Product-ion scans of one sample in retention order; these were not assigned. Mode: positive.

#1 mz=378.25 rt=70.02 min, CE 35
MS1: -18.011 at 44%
147.073, 16 / 152.989, 14 / 173.098, 15 / 177.101, 23 / 196.017, 9 / 198.240, 10 / 209.034, 15 / 225.189, 21 / 232.154, 15 / 234.997, 8 / 237.199, 15 / 257.914, 24 / 266.175, 13 / 306.187, 10 / 307.283, 24 / 332.123, 14 / 342.343, 39 / 343.004, 25 / 346.961, 9 / 359.376, 55 / 360.348, 100 / 361.195, 96

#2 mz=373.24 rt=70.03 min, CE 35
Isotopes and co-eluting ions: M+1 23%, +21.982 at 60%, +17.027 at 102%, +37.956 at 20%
162.943, 6 / 185.141, 10 / 194.971, 5 / 206.938, 9 / 211.166, 11 / 211.974, 5 / 215.112, 4 / 227.197, 5 / 279.173, 14 / 281.186, 10 / 282.814, 46 / 291.121, 11 / 295.087, 7 / 299.236, 4 / 312.664, 7 / 316.993, 7 / 328.057, 8 / 337.309, 9 / 338.290, 6 / 339.026, 5 / 343.086, 8 / 355.175, 100

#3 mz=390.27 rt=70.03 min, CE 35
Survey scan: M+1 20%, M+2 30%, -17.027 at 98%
131.149, 4 / 228.268, 4 / 253.068, 5 / 263.161, 6 / 265.273, 3 / 267.324, 5 / 270.252, 3 / 299.135, 35 / 314.022, 3 / 320.377, 4 / 327.123, 3 / 331.251, 7 / 332.386, 5 / 340.749, 18 / 341.395, 100 / 345.219, 2 / 346.344, 4 / 354.187, 9 / 355.283, 58 / 359.022, 17 / 362.153, 3 / 373.234, 16

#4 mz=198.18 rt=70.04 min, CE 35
67.044, 9 / 71.977, 11 / 81.039, 22 / 83.008, 36 / 84.932, 10 / 86.093, 11 / 92.877, 16 / 95.010, 36 / 96.959, 80 / 98.853, 8 / 99.940, 13 / 107.024, 13 / 110.986, 25 / 113.976, 9 / 121.048, 21 / 124.119, 11 / 128.068, 9 / 138.155, 12 / 141.915, 8 / 168.210, 36 / 180.032, 100 / 181.159, 10

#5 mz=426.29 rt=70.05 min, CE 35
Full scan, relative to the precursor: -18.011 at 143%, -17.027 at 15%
159.896, 8 / 183.147, 10 / 213.254, 9 / 221.893, 8 / 234.898, 13 / 271.927, 18 / 274.245, 11 / 281.787, 33 / 304.039, 10 / 327.221, 16 / 336.202, 46 / 341.994, 10 / 367.965, 8 / 377.079, 9 / 380.313, 22 / 390.214, 9 / 395.093, 9 / 396.416, 11 / 407.728, 58 / 408.378, 100 / 409.220, 34 / 417.929, 8

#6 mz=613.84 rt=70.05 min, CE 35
239.074, 30 / 329.247, 31 / 356.241, 26 / 378.690, 20 / 385.288, 20 / 390.733, 38 / 408.473, 30 / 433.394, 24 / 437.337, 28 / 443.286, 50 / 465.218, 32 / 478.792, 24 / 493.490, 17 / 520.369, 26 / 523.030, 49 / 525.247, 17 / 528.645, 33 / 560.860, 30 / 569.306, 28 / 593.381, 19 / 595.428, 62 / 596.376, 100

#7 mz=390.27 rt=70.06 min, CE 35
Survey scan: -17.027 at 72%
160.957, 5 / 186.968, 10 / 213.101, 11 / 252.311, 22 / 267.154, 5 / 300.347, 7 / 302.293, 20 / 331.189, 8 / 341.304, 100 / 346.285, 13 / 355.207, 24 / 359.053, 34 / 360.223, 16 / 371.862, 7 / 373.108, 64 / 379.447, 13

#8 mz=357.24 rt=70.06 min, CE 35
185.845, 2 / 195.170, 4 / 263.241, 5 / 311.335, 3 / 313.387, 3 / 321.252, 8 / 339.349, 100

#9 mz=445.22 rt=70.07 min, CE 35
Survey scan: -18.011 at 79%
255.131, 35 / 259.064, 22 / 262.981, 13 / 265.006, 23 / 272.243, 31 / 273.190, 32 / 287.228, 36 / 297.250, 18 / 323.220, 13 / 339.092, 25 / 343.133, 14 / 355.367, 15 / 358.025, 24 / 360.414, 18 / 368.878, 15 / 374.933, 12 / 394.229, 17 / 399.126, 100 / 401.370, 31 / 403.884, 12 / 427.356, 68 / 429.168, 14

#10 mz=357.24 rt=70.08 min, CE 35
177.142, 2 / 243.137, 3 / 245.722, 3 / 263.022, 3 / 297.212, 3 / 321.207, 5 / 327.127, 3 / 339.342, 100

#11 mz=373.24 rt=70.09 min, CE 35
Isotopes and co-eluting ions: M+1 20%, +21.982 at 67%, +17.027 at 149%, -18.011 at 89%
149.138, 5 / 179.205, 12 / 187.197, 6 / 195.074, 3 / 209.011, 5 / 211.126, 6 / 259.118, 3 / 267.231, 6 / 274.038, 4 / 279.142, 13 / 283.320, 26 / 285.096, 3 / 302.675, 4 / 308.335, 4 / 314.163, 4 / 315.023, 6 / 319.309, 6 / 327.179, 4 / 336.778, 5 / 339.340, 3 / 355.289, 100 / 363.939, 16

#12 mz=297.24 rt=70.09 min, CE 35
109.008, 4 / 123.021, 6 / 173.154, 3 / 183.076, 3 / 197.131, 5 / 207.053, 2 / 221.165, 3 / 225.112, 6 / 237.268, 4 / 239.221, 11 / 242.964, 7 / 251.153, 10 / 253.174, 2 / 261.068, 11 / 279.234, 100

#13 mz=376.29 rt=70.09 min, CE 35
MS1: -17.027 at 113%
207.184, 8 / 208.109, 18 / 209.226, 11 / 217.226, 28 / 225.215, 7 / 238.904, 10 / 260.928, 7 / 265.212, 19 / 277.051, 7 / 286.064, 29 / 286.863, 11 / 291.235, 12 / 295.752, 23 / 308.811, 11 / 313.218, 12 / 316.194, 10 / 332.194, 7 / 341.343, 100 / 345.131, 13 / 348.362, 22 / 357.782, 7 / 359.350, 40

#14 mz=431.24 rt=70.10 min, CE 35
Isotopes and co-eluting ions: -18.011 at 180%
128.889, 17 / 209.247, 14 / 235.247, 16 / 245.063, 21 / 263.224, 11 / 269.143, 32 / 284.924, 14 / 290.174, 27 / 296.919, 23 / 309.153, 7 / 325.121, 23 / 329.300, 52 / 341.331, 77 / 364.274, 7 / 373.179, 11 / 375.085, 31 / 397.383, 72 / 403.485, 18 / 413.281, 100 / 414.445, 14 / 421.990, 48

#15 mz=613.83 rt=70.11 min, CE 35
160.028, 28 / 283.275, 17 / 356.132, 14 / 373.123, 17 / 399.070, 13 / 411.971, 30 / 431.821, 17 / 439.435, 39 / 451.362, 58 / 497.472, 29 / 523.661, 100 / 549.963, 33 / 555.531, 66 / 572.458, 36 / 576.216, 18 / 585.221, 32 / 586.453, 18 / 595.278, 52 / 597.624, 63

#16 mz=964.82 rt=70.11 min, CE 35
260.228, 40 / 511.430, 100 / 710.826, 36 / 833.610, 64 / 892.019, 25 / 899.372, 42 / 903.635, 27 / 916.363, 72 / 946.768, 37

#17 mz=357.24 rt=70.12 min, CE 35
227.235, 5 / 241.062, 3 / 245.226, 4 / 263.236, 6 / 269.214, 2 / 307.370, 2 / 311.129, 2 / 321.273, 11 / 338.772, 15 / 339.383, 100

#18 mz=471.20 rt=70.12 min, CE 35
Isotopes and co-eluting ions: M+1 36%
161.131, 6 / 183.076, 4 / 211.126, 4 / 251.250, 4 / 290.732, 4 / 325.269, 5 / 333.246, 10 / 361.146, 4 / 363.332, 11 / 365.266, 14 / 367.397, 34 / 383.367, 37 / 391.098, 10 / 402.748, 9 / 407.224, 25 / 409.316, 32 / 417.470, 4 / 425.222, 100 / 427.272, 35 / 435.267, 10 / 437.263, 3 / 453.258, 34

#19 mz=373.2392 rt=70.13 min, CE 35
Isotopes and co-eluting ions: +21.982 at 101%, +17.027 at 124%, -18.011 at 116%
136.847, 3 / 198.915, 5 / 200.064, 15 / 204.188, 5 / 211.056, 9 / 221.201, 3 / 225.122, 3 / 283.229, 38 / 287.061, 4 / 292.016, 3 / 295.335, 12 / 304.349, 3 / 307.108, 3 / 309.292, 3 / 311.207, 6 / 315.100, 3 / 327.335, 5 / 337.147, 6 / 339.203, 4 / 345.205, 5 / 355.163, 100 / 356.142, 10

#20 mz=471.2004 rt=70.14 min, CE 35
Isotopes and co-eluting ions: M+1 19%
151.009, 5 / 160.997, 12 / 185.117, 5 / 321.245, 7 / 323.315, 4 / 337.279, 5 / 347.317, 4 / 365.410, 8 / 367.296, 34 / 381.116, 8 / 383.354, 16 / 391.265, 15 / 393.291, 4 / 407.305, 15 / 409.318, 47 / 411.228, 8 / 425.348, 100 / 427.147, 46 / 435.250, 11 / 452.654, 6 / 453.274, 37 / 462.014, 7

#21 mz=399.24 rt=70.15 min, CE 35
135.155, 5 / 165.818, 5 / 185.171, 5 / 255.002, 4 / 267.257, 7 / 269.116, 13 / 283.339, 9 / 299.088, 12 / 300.312, 7 / 309.376, 29 / 311.300, 9 / 313.068, 6 / 325.263, 9 / 327.017, 5 / 330.265, 7 / 337.168, 5 / 345.207, 6 / 353.149, 7 / 366.373, 7 / 379.969, 7 / 381.311, 100 / 382.147, 4

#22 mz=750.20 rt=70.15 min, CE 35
376.449, 61 / 567.400, 31 / 658.935, 46 / 691.955, 100 / 706.297, 49

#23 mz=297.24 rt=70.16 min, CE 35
138.971, 3 / 169.121, 2 / 183.068, 2 / 197.050, 3 / 198.167, 3 / 206.955, 5 / 209.011, 2 / 225.154, 4 / 226.941, 2 / 233.153, 5 / 237.080, 4 / 239.127, 6 / 243.180, 12 / 251.121, 3 / 252.836, 5 / 255.075, 3 / 255.771, 3 / 261.159, 9 / 279.237, 100 / 288.112, 10 / 288.830, 2

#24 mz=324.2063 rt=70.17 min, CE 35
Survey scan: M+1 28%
212.089, 2 / 268.138, 100

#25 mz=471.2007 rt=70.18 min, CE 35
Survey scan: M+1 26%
161.025, 9 / 295.206, 3 / 311.265, 3 / 321.341, 3 / 323.235, 4 / 337.003, 3 / 339.144, 4 / 349.296, 4 / 363.191, 3 / 365.442, 3 / 367.317, 36 / 381.198, 4 / 383.280, 16 / 391.251, 7 / 407.151, 4 / 409.288, 33 / 411.422, 7 / 425.222, 100 / 427.312, 44 / 435.331, 10 / 452.490, 7 / 453.267, 16

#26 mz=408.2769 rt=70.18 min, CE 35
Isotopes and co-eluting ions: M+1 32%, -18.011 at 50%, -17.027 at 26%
190.061, 25 / 220.088, 27 / 241.149, 8 / 328.825, 45 / 341.368, 16 / 355.241, 7 / 361.900, 25 / 363.946, 52 / 373.286, 84 / 376.929, 76 / 390.110, 69 / 390.983, 100

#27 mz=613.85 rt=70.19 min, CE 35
266.768, 56 / 333.134, 26 / 337.249, 30 / 338.902, 55 / 381.319, 22 / 383.386, 33 / 425.337, 72 / 443.423, 29 / 452.531, 27 / 464.295, 23 / 491.274, 39 / 498.049, 23 / 526.609, 33 / 537.400, 26 / 539.646, 21 / 558.742, 42 / 567.169, 35 / 571.490, 42 / 577.905, 44 / 582.090, 27 / 595.262, 100 / 596.221, 51

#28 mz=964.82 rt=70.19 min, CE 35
490.591, 44 / 512.227, 100 / 690.150, 35 / 885.987, 28 / 891.917, 45

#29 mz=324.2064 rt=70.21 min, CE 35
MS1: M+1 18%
212.126, 6 / 268.254, 100 / 306.104, 3

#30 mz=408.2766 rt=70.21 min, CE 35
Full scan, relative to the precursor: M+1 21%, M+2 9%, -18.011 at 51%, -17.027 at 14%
229.198, 22 / 233.876, 12 / 242.183, 14 / 245.895, 12 / 253.039, 27 / 291.097, 25 / 299.867, 22 / 318.005, 100 / 329.070, 25 / 367.254, 21 / 390.294, 23 / 391.140, 34

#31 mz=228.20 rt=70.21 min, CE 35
95.056, 3 / 108.972, 3 / 111.016, 2 / 129.108, 2 / 137.143, 2 / 147.172, 2 / 151.174, 4 / 175.129, 48 / 193.080, 100 / 210.228, 47 / 211.157, 76

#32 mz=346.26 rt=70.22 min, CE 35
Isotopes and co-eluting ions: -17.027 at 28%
113.072, 14 / 119.138, 10 / 134.980, 10 / 148.905, 10 / 155.033, 21 / 161.041, 10 / 165.194, 11 / 182.911, 13 / 204.952, 12 / 217.134, 16 / 223.214, 21 / 232.752, 9 / 241.141, 22 / 255.866, 9 / 258.052, 9 / 275.129, 66 / 286.184, 31 / 293.347, 29 / 310.112, 26 / 311.348, 18 / 328.210, 100 / 329.212, 23

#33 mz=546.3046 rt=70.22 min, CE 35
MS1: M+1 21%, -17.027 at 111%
322.372, 4 / 419.299, 5 / 450.183, 7 / 463.194, 4 / 484.322, 2 / 487.997, 2 / 502.431, 19 / 510.296, 6 / 511.120, 54 / 518.081, 3 / 528.658, 42 / 529.404, 100 / 536.916, 9

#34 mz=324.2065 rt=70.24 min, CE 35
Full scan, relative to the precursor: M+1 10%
268.128, 100

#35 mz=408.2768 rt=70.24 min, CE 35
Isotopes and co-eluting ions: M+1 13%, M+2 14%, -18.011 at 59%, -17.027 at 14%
253.223, 4 / 255.099, 4 / 265.185, 9 / 283.219, 10 / 288.074, 8 / 297.355, 7 / 318.126, 19 / 319.152, 6 / 323.122, 8 / 333.242, 4 / 337.338, 8 / 353.434, 4 / 355.214, 10 / 361.954, 9 / 364.199, 5 / 373.266, 13 / 375.438, 7 / 380.000, 9 / 389.288, 9 / 390.311, 100 / 391.081, 35 / 392.168, 6

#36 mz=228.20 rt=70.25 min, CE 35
97.013, 3 / 109.028, 2 / 128.975, 3 / 137.101, 3 / 146.987, 2 / 151.147, 3 / 154.912, 2 / 175.107, 54 / 193.106, 100 / 210.166, 35 / 211.153, 94

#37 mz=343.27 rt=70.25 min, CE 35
211.104, 4 / 253.261, 3 / 307.321, 9 / 325.281, 100 / 334.306, 3

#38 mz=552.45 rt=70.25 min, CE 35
200.074, 25 / 464.094, 24 / 464.985, 4 / 491.695, 14 / 508.406, 100 / 525.440, 7 / 535.175, 6 / 545.039, 12

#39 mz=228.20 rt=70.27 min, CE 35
95.005, 4 / 111.061, 2 / 147.078, 3 / 150.979, 5 / 175.072, 54 / 187.002, 4 / 193.177, 100 / 210.257, 42 / 211.083, 77

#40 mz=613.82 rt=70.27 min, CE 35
318.993, 51 / 455.374, 36 / 525.262, 67 / 595.373, 65 / 596.462, 100

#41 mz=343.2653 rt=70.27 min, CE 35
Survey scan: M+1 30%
253.171, 2 / 307.284, 6 / 325.218, 100

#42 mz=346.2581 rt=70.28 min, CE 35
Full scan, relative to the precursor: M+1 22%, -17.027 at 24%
149.073, 13 / 155.101, 14 / 197.191, 34 / 208.199, 23 / 209.103, 12 / 223.170, 14 / 239.252, 16 / 242.995, 11 / 246.029, 19 / 252.891, 25 / 270.169, 14 / 272.319, 29 / 275.223, 70 / 279.235, 19 / 293.155, 17 / 297.160, 27 / 310.333, 15 / 311.208, 49 / 314.842, 33 / 318.074, 15 / 328.228, 100 / 329.268, 50

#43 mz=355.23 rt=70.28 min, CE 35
243.205, 6 / 281.278, 4 / 313.873, 24 / 319.396, 7 / 336.719, 7 / 337.377, 100

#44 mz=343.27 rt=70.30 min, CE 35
199.146, 3 / 274.208, 2 / 294.030, 2 / 307.321, 2 / 325.293, 100 / 326.010, 2

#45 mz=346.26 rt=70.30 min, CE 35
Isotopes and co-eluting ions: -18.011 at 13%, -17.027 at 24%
126.870, 10 / 150.928, 7 / 155.008, 11 / 161.077, 12 / 168.955, 20 / 176.990, 25 / 179.202, 10 / 219.169, 16 / 241.276, 20 / 247.230, 11 / 257.137, 7 / 275.292, 38 / 286.918, 17 / 293.333, 51 / 296.714, 18 / 300.957, 8 / 301.903, 14 / 309.025, 24 / 311.084, 85 / 328.250, 100 / 329.119, 52 / 332.141, 31

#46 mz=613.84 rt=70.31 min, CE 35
333.141, 31 / 353.334, 51 / 354.319, 9 / 358.177, 28 / 363.251, 14 / 378.425, 86 / 389.341, 17 / 456.377, 14 / 523.591, 100 / 584.298, 10 / 595.627, 56 / 596.341, 55

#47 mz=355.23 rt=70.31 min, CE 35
123.128, 5 / 150.886, 3 / 170.806, 5 / 175.218, 2 / 206.243, 4 / 211.252, 4 / 213.007, 4 / 261.305, 3 / 276.177, 5 / 313.941, 14 / 318.670, 2 / 327.097, 3 / 337.251, 100

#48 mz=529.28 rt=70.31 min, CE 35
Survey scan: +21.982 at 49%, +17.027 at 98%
227.264, 2 / 308.033, 3 / 327.212, 2 / 349.326, 2 / 415.132, 4 / 465.294, 3 / 493.267, 4 / 501.352, 4 / 511.304, 100 / 520.286, 3

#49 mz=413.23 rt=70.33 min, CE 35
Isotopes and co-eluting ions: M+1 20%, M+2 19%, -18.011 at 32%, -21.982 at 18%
215.215, 13 / 241.276, 15 / 254.129, 9 / 255.068, 19 / 269.173, 12 / 283.210, 12 / 285.031, 9 / 297.208, 16 / 299.174, 22 / 301.302, 6 / 311.137, 9 / 313.229, 16 / 319.236, 10 / 322.738, 12 / 323.392, 15 / 325.201, 24 / 339.370, 6 / 341.262, 13 / 355.046, 8 / 377.225, 15 / 394.679, 16 / 395.425, 100

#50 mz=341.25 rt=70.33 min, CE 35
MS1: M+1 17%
108.907, 2 / 121.056, 2 / 174.930, 3 / 182.949, 3 / 221.069, 3 / 227.137, 2 / 281.151, 3 / 295.245, 2 / 305.264, 3 / 323.303, 100

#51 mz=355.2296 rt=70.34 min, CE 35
211.065, 2 / 224.983, 3 / 243.292, 5 / 261.292, 2 / 265.086, 3 / 267.170, 4 / 276.289, 3 / 279.194, 3 / 294.981, 2 / 297.186, 2 / 309.328, 3 / 311.269, 2 / 313.751, 19 / 319.374, 3 / 327.300, 4 / 337.222, 100

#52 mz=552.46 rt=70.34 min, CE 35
174.007, 4 / 364.247, 4 / 381.446, 4 / 390.301, 3 / 393.924, 10 / 412.096, 9 / 425.991, 13 / 436.520, 4 / 440.541, 5 / 462.090, 17 / 462.892, 4 / 464.099, 8 / 471.009, 12 / 473.336, 6 / 478.837, 14 / 492.359, 2 / 496.323, 5 / 508.369, 100 / 509.543, 12 / 530.780, 13 / 534.076, 35 / 535.298, 18

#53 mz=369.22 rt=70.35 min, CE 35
136.967, 19 / 196.960, 10 / 201.236, 10 / 207.150, 10 / 208.940, 9 / 221.071, 26 / 235.174, 9 / 257.252, 10 / 267.321, 23 / 275.331, 21 / 278.932, 20 / 281.199, 63 / 291.212, 17 / 295.262, 33 / 323.182, 12 / 325.201, 24 / 333.287, 17 / 335.270, 13 / 337.285, 11 / 351.039, 100 / 351.850, 14 / 360.143, 15

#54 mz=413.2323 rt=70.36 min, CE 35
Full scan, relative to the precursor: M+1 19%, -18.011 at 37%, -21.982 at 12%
227.165, 5 / 241.110, 10 / 255.107, 7 / 265.188, 6 / 268.196, 5 / 269.204, 7 / 271.112, 6 / 291.101, 7 / 297.131, 17 / 299.175, 7 / 301.244, 7 / 313.281, 8 / 319.378, 8 / 323.116, 6 / 325.194, 18 / 339.239, 8 / 341.156, 6 / 353.297, 11 / 355.364, 5 / 377.390, 7 / 395.238, 100 / 403.960, 6

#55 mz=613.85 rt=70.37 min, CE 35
248.903, 13 / 286.141, 23 / 294.323, 10 / 295.155, 18 / 359.107, 20 / 378.741, 8 / 425.332, 19 / 428.128, 64 / 440.386, 11 / 511.489, 39 / 512.185, 10 / 513.924, 20 / 535.409, 16 / 551.339, 15 / 553.813, 39 / 567.344, 16 / 568.219, 40 / 581.294, 40 / 585.097, 13 / 595.440, 29 / 596.243, 100 / 604.654, 44

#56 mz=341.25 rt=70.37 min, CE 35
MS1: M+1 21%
121.005, 3 / 123.007, 2 / 187.093, 2 / 247.298, 6 / 299.216, 3 / 305.313, 3 / 323.262, 100

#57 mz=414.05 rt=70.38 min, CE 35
227.183, 13 / 237.154, 8 / 241.230, 9 / 255.144, 16 / 269.285, 21 / 271.292, 13 / 282.928, 21 / 285.297, 14 / 286.235, 15 / 299.303, 9 / 301.152, 10 / 311.275, 8 / 313.154, 27 / 324.184, 37 / 325.282, 30 / 327.070, 17 / 341.201, 14 / 367.314, 15 / 370.033, 12 / 383.187, 9 / 395.290, 100 / 396.291, 66

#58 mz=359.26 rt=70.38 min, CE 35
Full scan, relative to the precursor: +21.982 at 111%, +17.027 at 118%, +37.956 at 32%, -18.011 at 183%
163.819, 3 / 168.068, 2 / 205.174, 2 / 216.883, 4 / 225.081, 3 / 263.311, 2 / 265.278, 3 / 271.241, 4 / 273.264, 3 / 285.215, 3 / 305.376, 4 / 310.134, 2 / 318.057, 4 / 325.189, 5 / 328.381, 3 / 341.220, 100 / 342.047, 6

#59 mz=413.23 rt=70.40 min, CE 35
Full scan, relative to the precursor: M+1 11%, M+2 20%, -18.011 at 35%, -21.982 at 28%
226.975, 7 / 241.122, 11 / 243.030, 7 / 251.289, 8 / 255.098, 9 / 269.179, 10 / 271.141, 11 / 283.254, 9 / 285.244, 11 / 291.275, 7 / 297.196, 16 / 299.161, 6 / 311.353, 14 / 319.111, 9 / 323.100, 8 / 325.261, 17 / 339.108, 12 / 353.322, 7 / 367.180, 8 / 377.243, 10 / 395.244, 100 / 396.358, 6

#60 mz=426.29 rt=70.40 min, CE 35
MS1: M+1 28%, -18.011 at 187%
171.148, 5 / 179.087, 10 / 181.847, 4 / 199.116, 3 / 228.155, 12 / 261.942, 3 / 267.221, 4 / 281.292, 14 / 294.049, 7 / 318.186, 3 / 327.283, 13 / 336.280, 8 / 339.292, 6 / 343.847, 11 / 364.899, 10 / 391.039, 14 / 394.014, 6 / 396.365, 31 / 399.256, 8 / 408.225, 100 / 409.353, 23 / 416.823, 9

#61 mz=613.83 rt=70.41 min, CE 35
221.162, 8 / 260.906, 8 / 341.251, 11 / 357.211, 32 / 378.749, 9 / 385.991, 7 / 416.687, 16 / 457.189, 6 / 458.285, 7 / 460.309, 10 / 475.250, 7 / 487.760, 12 / 493.305, 32 / 502.492, 8 / 514.842, 9 / 523.308, 11 / 538.018, 10 / 553.422, 27 / 566.714, 12 / 595.221, 100 / 596.534, 20 / 604.215, 14

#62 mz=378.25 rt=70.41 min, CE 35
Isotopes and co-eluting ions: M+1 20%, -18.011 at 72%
155.074, 7 / 159.010, 6 / 160.860, 7 / 168.987, 14 / 172.935, 6 / 225.015, 10 / 270.251, 6 / 279.111, 23 / 287.972, 35 / 288.895, 8 / 291.740, 6 / 320.231, 9 / 328.712, 9 / 330.402, 6 / 332.900, 8 / 334.849, 6 / 342.669, 29 / 346.096, 6 / 350.392, 7 / 360.166, 100 / 361.072, 49 / 369.086, 6

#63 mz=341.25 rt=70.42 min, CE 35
135.070, 3 / 247.226, 3 / 251.250, 2 / 323.296, 100

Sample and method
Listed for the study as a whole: food metagenome, blank sample
Mass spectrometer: LTQ-FT (Thermo Fisher Scientific)
Sample: food: Honey; organism: food metagenome
Dataset: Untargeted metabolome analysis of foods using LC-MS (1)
